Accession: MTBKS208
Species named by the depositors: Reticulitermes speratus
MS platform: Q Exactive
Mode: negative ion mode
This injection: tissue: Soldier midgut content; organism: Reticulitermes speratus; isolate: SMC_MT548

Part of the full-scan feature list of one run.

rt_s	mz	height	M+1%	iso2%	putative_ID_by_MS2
625	297.243	8.6e4	-	-
642	325.184	4.6e5	20	4
644	393.171	4.6e4	-	-
670	476.277	8.9e4	26	-
681	438.262	1.6e5	21	-
691	469.780	1.2e5	-	-
691	660.709	7.4e4	-	-
691	529.802	6.9e4	-	-
691	367.906	6.1e4	-	-
691	416.846	5.3e4	-	-
691	350.857	4.3e4	-	-
697	698.910	6.4e4	-	-
703	792.896	5.4e4	-	-
716	349.205	2.9e5	17	5
718	337.205	5.2e4	-	-
720	528.272	2.1e5	34	-
721	476.277	6.8e4	-	-
728	339.199	8.2e5	23	4
732	407.187	8.2e4	37	-
735	504.272	4.1e5	28	4
735	572.260	4.9e4	-	-
758	540.330	4.2e4	-	-
774	339.199	2.7e5	20	-
775	366.911	3.9e4	-	-
777	336.859	3.7e4	-	-
794	335.862	4.3e4	-	-
819	566.345	1.4e5	30	-
844	452.277	3.7e4	-	-
850	478.293	3.4e5	21	-	LPE 18:1, C23H46NO7P [M-H]-
850	546.280	4.1e4	-	-
855	275.879	3.8e4	-	-
869	321.210	1.3e5	-	-
873	566.345	1.2e5	26	-
883	409.306	6.7e4	31	-
895	473.282	8.9e4	36	-
900	478.293	3.4e5	26	5
900	546.280	6.0e4	25	-
910	506.287	9.3e5	28	7
910	574.275	1.0e5	32	-
910	636.246	4.3e4	-	-
910	590.249	4.2e4	-	-
912	604.264	3.5e4	-	-
914	249.067	4.8e4	-	-
915	306.937	1.2e5	-	-
959	466.293	3.7e4	-	-
1009	489.276	1.1e5	32	-
1010	433.871	5.2e4	-	-
1030	497.395	8.9e4	28	-
1058	720.445	4.6e4	-	-
1074	633.396	4.7e4	-	-
1092	664.419	5.4e4	40	-
1098	632.392	1.2e5	-	-
1111	249.978	1.1e6	-	-
1111	352.853	4.1e5	-	-
1111	348.859	1.4e5	-	-
1111	239.949	1.1e5	-	-
1111	225.897	9.6e4	-	-
1111	309.856	8.5e4	19	32
1111	366.904	7.6e4	-	-
1111	500.784	7.0e4	-	-
1111	416.846	6.5e4	-	-
1111	233.930	6.2e4	-	-
1111	436.814	6.2e4	41	-
1111	241.892	5.6e4	-	-
1111	247.983	5.3e4	-	-
1111	221.946	5.2e4	-	-
1111	350.857	5.2e4	-	-
1111	356.830	5.0e4	-	-
1111	236.929	4.8e4	-	-
1111	482.810	4.6e4	-	-
1111	227.894	4.1e4	-	-
1111	498.783	4.1e4	-	-
1111	252.916	3.9e4	-	-
1111	511.792	3.9e4	-	-
1111	469.779	3.8e4	-	-
1111	232.931	3.7e4	-	-
1117	500.207	4.8e4	-	-
1117	480.309	3.7e4	-	-
1129	336.858	4.2e4	-	-
1129	335.862	3.8e4	-	-
1141	479.166	4.2e4	26	-
1157	452.374	1.4e5	31	-
1157	456.862	4.9e4	-	-
1165	248.909	6.3e4	-	-
1196	433.161	5.4e4	-	-
1200	440.888	3.6e4	-	-
1227	532.340	1.6e5	38	-
1259	299.259	3.6e4	-	-
1261	257.919	4.3e4	-	-
1269	532.340	8.5e4	39	-
1271	560.334	1.4e6	31	6
1271	628.322	1.9e5	32	-
1271	644.296	8.3e4	31	-
1271	690.293	4.7e4	-	-
1271	712.284	4.5e4	-	-
1271	658.311	4.0e4	-	-
1273	696.310	3.5e4	-	-
1282	634.408	5.1e4	-	-
1289	384.160	3.6e4	-	-
1291	288.936	6.1e4	30	-
1320	548.334	1.4e5	32	-
1320	372.901	5.5e4	-	-
1341	946.347	1.0e5	47	-
1343	929.357	2.8e5	58	20
1343	919.328	1.0e5	53	32
1345	341.114	8.6e4	-	-
1345	439.887	3.6e4	-	-
1359	307.856	8.3e4	-	-
1359	472.835	3.6e4	-	-
1377	307.856	6.4e4	-	-
1473	286.970	3.8e4	-	-
1475	553.457	1.8e5	39	6
1475	543.428	4.9e4	-	-
1497	711.423	4.7e4	42	-
1517	378.918	5.8e4	-	-
1522	310.931	8.5e4	-	-
1541	494.420	6.6e4	25	-
1541	412.192	3.5e4	-	-
1554	567.473	3.9e4	-	-
1558	725.439	3.5e4	-	-
1579	508.436	2.8e5	35	7
1584	725.440	3.9e4	47	-
1590	366.905	4.2e4	-	-
1619	529.268	1.5e5	35	13
1622	307.856	5.8e4	-	-
1632	369.300	4.8e4	-	-
1654	522.451	7.1e4	38	-
1679	564.343	6.9e4	34	-
1684	242.943	1.7e5	-	-
1687	455.862	5.2e4	-	-
1695	307.856	8.4e4	-	-
1695	309.856	3.5e4	-	-
1738	451.291	7.9e5	28	5
1738	567.259	6.5e4	37	-
1738	441.262	4.1e4	29	39
1763	881.516	5.5e4	45	-
1765	719.534	4.0e4	44	-
1768	478.852	4.3e4	-	-
1772	320.886	5.4e4	-	-
1773	857.517	9.7e4	52	-
1785	781.486	8.6e4	41	-
1786	463.327	4.2e4	38	-
1791	307.856	9.0e4	-	-
1791	320.886	7.2e4	-	-
1791	472.835	4.1e4	-	-
1791	663.460	3.5e4	-	-
1798	615.486	7.4e4	44	-
1800	780.539	3.6e4	54	-
1806	394.891	7.7e4	-	-
1811	320.886	5.7e4	-	-
1816	299.918	8.9e4	-	-
1816	383.880	4.2e4	-	-
1816	348.859	3.9e4	-	-
1816	367.906	3.7e4	-	-
1822	307.856	5.5e4	-	-
1824	693.470	1.5e5	40	-
1824	780.538	8.6e4	25	-
1830	660.460	5.1e4	42	-
1837	774.528	3.7e4	49	-
1845	857.519	3.5e4	-	-
1847	657.497	3.8e4	40	-
1854	833.517	1.2e5	46	-
1855	320.885	6.6e4	-	-
1855	307.856	5.8e4	-	-
1860	795.501	3.8e4	-	-
1869	883.532	6.2e5	50	15
1869	951.519	4.7e4	67	-
1869	967.494	4.1e4	-	-
1871	659.512	6.1e4	-	-
1873	500.783	7.6e4	-	-
1873	686.475	6.1e4	43	-
1873	660.708	4.9e4	-	-
1873	469.779	4.3e4	-	-
1875	859.532	1.2e6	49	15
1875	745.549	1.3e5	40	-
1875	927.520	1.2e5	50	19
1875	943.493	7.2e4	47	-
1875	707.486	4.5e4	38	-
1875	800.543	4.4e4	55	-
1877	878.575	3.5e4	42	-
1884	674.475	3.7e4	39	-
1891	745.502	4.6e4	41	-
1893	808.512	4.7e4	37	-
1895	659.512	8.2e4	51	-
1895	850.559	4.0e4	71	-
1897	707.485	7.5e4	35	-
1900	847.533	3.8e4	47	-
1903	641.502	1.8e5	41	-
1907	826.558	1.9e5	43	14
1907	307.855	6.6e4	-	-
1907	320.886	4.5e4	-	-
1911	790.522	1.1e5	50	13
1915	383.352	4.4e4	-	-
1917	878.575	3.6e4	57	-
1919	356.830	3.8e4	-	-
1926	847.533	5.8e4	52	-
1926	762.506	5.1e4	-	-
1929	835.533	3.6e4	69	-
1931	747.565	2.3e5	46	10
1931	885.548	1.3e5	52	14
